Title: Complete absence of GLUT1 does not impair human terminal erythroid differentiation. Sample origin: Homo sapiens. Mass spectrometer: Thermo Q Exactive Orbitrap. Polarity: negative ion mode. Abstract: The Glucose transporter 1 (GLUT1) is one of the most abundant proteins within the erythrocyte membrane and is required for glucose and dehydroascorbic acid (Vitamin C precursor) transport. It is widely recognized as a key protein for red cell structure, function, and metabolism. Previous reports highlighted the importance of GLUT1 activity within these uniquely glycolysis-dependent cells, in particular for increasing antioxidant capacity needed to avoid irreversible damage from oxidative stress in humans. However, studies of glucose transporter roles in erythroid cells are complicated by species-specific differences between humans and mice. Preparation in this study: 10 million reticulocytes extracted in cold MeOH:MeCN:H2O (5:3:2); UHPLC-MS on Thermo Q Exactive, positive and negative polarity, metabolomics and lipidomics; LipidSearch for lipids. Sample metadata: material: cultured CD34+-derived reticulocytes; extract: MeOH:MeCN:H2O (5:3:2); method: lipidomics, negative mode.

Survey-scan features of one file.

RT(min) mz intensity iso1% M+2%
0.56 273.1354 1.2e4 - -
0.56 279.1601 1.7e5 16 -
0.56 191.1070 4.9e4 - -
0.56 341.1605 1.9e4 - -
0.56 211.0975 1.8e4 - -
0.57 215.1647 5.3e4 - -
0.58 162.0550 1.2e5 - -
0.58 313.1659 2.6e4 - -
0.58 371.0657 1.5e4 - -
0.58 202.9390 1.4e4 - -
0.58 132.9222 1.3e4 - -
0.58 213.1128 1.3e4 - -
0.59 345.1378 3.7e4 - -
0.59 389.1582 2.0e4 - -
0.59 263.1653 4.7e4 - -
0.59 375.1789 1.6e4 - -
0.59 142.0861 1.4e4 - -
0.59 311.1504 1.3e4 - -
0.59 251.1399 1.1e4 - -
0.60 249.1859 2.0e4 - -
0.61 221.1906 9.7e4 18 -
0.61 331.1530 3.4e4 - -
0.61 405.2646 1.6e4 - -
0.61 271.2279 1.6e4 - -
0.62 311.1864 9.9e4 16 -
0.62 271.1089 6.3e4 - -
0.62 224.1037 1.0e4 - -
0.62 158.8920 4.6e4 - -
0.62 253.0982 3.9e4 - -
0.62 473.1767 2.2e4 - -
0.62 239.2013 1.5e4 - -
0.62 278.9812 1.5e4 - -
0.62 233.1041 1.2e4 - -
0.63 243.1599 1.1e5 13 -
0.63 205.1591 9.4e4 13 -
0.63 204.9033 4.9e4 - -
0.63 407.1478 4.4e4 - -
0.63 195.1019 3.1e4 - -
0.63 367.1292 3.1e4 - -
0.63 394.1480 2.3e4 - -
0.63 164.3484 2.2e4 - -
0.63 176.0919 1.2e4 - -
0.63 267.1966 1.2e4 - -
0.64 391.1739 1.8e5 22 -
0.64 378.2412 1.7e4 - -
0.64 345.1471 1.7e4 - -
0.64 207.1021 1.5e4 - -
0.64 307.1915 1.2e4 - -
0.64 187.1331 5.6e4 - -
0.64 295.1550 3.8e4 - -
0.64 409.0960 3.1e4 - -
0.64 372.1663 1.5e4 - -
0.64 220.1462 1.3e4 - -
0.64 817.1570 9.4e3 - -
0.65 223.1334 8.2e4 - -
0.65 1176.1803 1.6e4 - -
0.65 875.1460 1.4e4 - -
0.66 264.9519 5.1e4 - -
0.66 181.0862 1.2e4 - -
0.67 206.1292 1.2e4 - -
0.68 268.9831 4.0e4 - -
0.68 209.0926 2.6e4 - -
0.68 1116.2119 1.4e4 - -
0.68 224.1038 1.3e4 - -
0.69 184.0971 3.5e4 - -
0.69 326.1692 2.3e4 - -
0.69 164.0706 1.5e4 - -
0.70 151.0502 5.5e4 - -
0.70 299.1864 5.1e4 - -
0.70 132.0554 4.9e4 - -
0.70 172.0969 4.0e4 - -
0.70 141.0657 3.8e4 - -
0.70 182.0814 3.7e4 - -
0.70 292.1919 2.7e4 - -
0.70 137.0345 1.9e4 - -
0.70 178.0613 1.9e4 - -
0.70 226.1444 1.8e4 - -
0.70 223.1084 1.8e4 - -
0.70 157.0609 1.7e4 - -
0.70 1177.1779 1.7e4 - -
0.70 198.1242 1.6e4 - -
0.70 288.1817 1.4e4 - -
0.70 184.1084 1.3e4 - -
0.70 236.9918 1.2e4 - -
0.70 506.9912 1.2e4 - -
0.70 594.1224 1.2e4 - -
0.71 162.8924 1.1e5 - -
0.71 320.0672 8.5e4 - -
0.71 307.1139 7.3e4 - -
0.71 129.0544 5.8e4 - -
0.71 139.0865 5.3e4 - -
0.71 263.0664 2.4e4 - -
0.71 165.0547 2.1e4 - -
0.71 312.9729 1.7e4 - -
0.71 202.1078 1.6e4 - -
0.71 133.0507 1.5e4 - -
0.71 270.2155 1.5e4 - -
0.71 265.1557 1.3e4 - -
0.71 182.1178 1.2e4 - -
0.71 277.1668 1.1e4 - -
0.71 241.0844 1.8e5 12 8
0.71 164.0819 1.2e5 - -
0.71 319.0696 9.7e4 - -
0.71 309.2047 7.4e4 - -
0.71 301.0969 7.3e4 - -
0.71 285.1192 7.3e4 24 -
0.71 201.0656 5.8e4 - -
0.71 193.0975 3.9e4 - -
0.71 321.0642 3.5e4 - -
0.71 210.1243 3.5e4 - -
0.71 255.1349 3.4e4 - -
0.71 211.0943 3.1e4 - -
0.71 177.1024 2.8e4 - -
0.71 192.0770 2.8e4 - -
0.71 389.1171 2.4e4 - -
0.71 223.1195 1.7e4 - -
0.71 235.1448 1.3e4 - -
0.71 245.1504 1.3e4 - -
0.72 163.0866 7.3e4 - -
0.72 205.1088 4.6e4 - -
0.72 201.1489 4.4e4 - -
0.72 147.0553 2.9e4 - -
0.72 191.0818 2.7e4 - -
0.72 202.0288 2.4e4 - -
0.72 174.1126 2.2e4 - -
0.72 267.1151 2.2e4 - -
0.72 203.0626 1.9e4 - -
0.72 134.0711 1.6e4 - -
0.72 145.0759 1.5e4 - -
0.72 215.1104 1.5e4 - -
0.72 190.8551 1.5e4 - -
0.72 156.0557 1.4e4 - -
0.72 253.1556 1.3e4 - -
0.72 251.1400 1.2e4 - -
0.72 189.1025 1.1e4 - -
0.73 150.0661 1.3e5 - -
0.73 327.1814 8.7e4 16 -
0.73 167.0816 8.0e4 - -
0.73 235.9782 4.8e4 - -
0.73 191.0930 3.3e4 - -
0.73 199.1081 2.2e4 - -
0.73 270.1460 2.0e4 - -
0.73 266.1512 1.7e4 - -
0.73 240.0584 1.6e4 - -
0.73 289.1669 1.5e4 - -
0.73 238.1195 1.5e4 - -
0.73 151.0388 1.3e4 - -
0.73 323.1500 2.8e4 - -
0.73 169.0608 2.2e4 - -
0.73 270.2520 1.4e4 - -
0.73 176.0919 1.4e4 - -
0.74 164.8944 5.0e4 - -
0.74 249.1494 4.9e4 - -
0.74 490.2228 2.0e4 - -
0.74 876.1442 1.3e4 - -
0.74 159.0553 1.1e4 - -
0.75 157.0972 5.3e4 - -
0.75 185.0812 2.3e4 - -
0.75 263.1514 2.2e4 - -
0.75 337.0825 1.8e4 - -
0.75 181.0862 1.2e4 - -
0.75 200.1286 1.2e4 - -
0.76 147.0664 1.9e4 - -
0.76 138.0660 1.9e4 - -
0.76 137.0708 1.3e5 - -
0.76 125.0707 7.4e4 - -
0.76 220.1088 3.1e4 - -
0.76 168.1132 2.7e4 - -
0.76 177.0772 2.1e4 - -
0.76 252.1353 1.9e4 - -
0.76 166.0611 1.8e4 - -
0.76 160.0506 1.5e4 - -
0.76 173.0922 1.5e4 - -
0.76 162.9389 1.2e4 - -
0.76 167.1179 1.2e4 - -
0.77 154.0974 2.8e4 - -
0.77 232.1088 1.9e4 - -
0.77 233.1042 1.4e4 - -
0.77 399.9795 1.3e4 - -
0.77 252.1001 4.9e4 - -
0.77 162.0662 4.2e4 - -
0.77 159.9381 1.8e4 - -
0.77 260.1405 1.7e4 - -
0.77 287.1864 1.6e4 - -
0.77 271.9405 1.3e4 - -
0.78 231.1247 2.5e4 - -
0.78 301.1210 2.5e4 - -
0.78 273.1355 1.3e4 - -
0.79 157.0509 2.3e4 - -
0.79 164.0707 2.0e4 - -
0.79 287.1511 1.7e4 - -
0.79 282.1791 1.5e4 - -
0.79 301.1667 1.4e4 - -
0.79 210.1129 1.3e4 - -
0.79 427.0255 1.1e4 - -
0.79 274.1561 1.0e4 - -
0.79 155.1066 4.7e4 - -
0.79 235.1700 4.4e4 - -
0.79 184.8578 3.6e4 - -
0.79 311.1501 2.8e4 - -
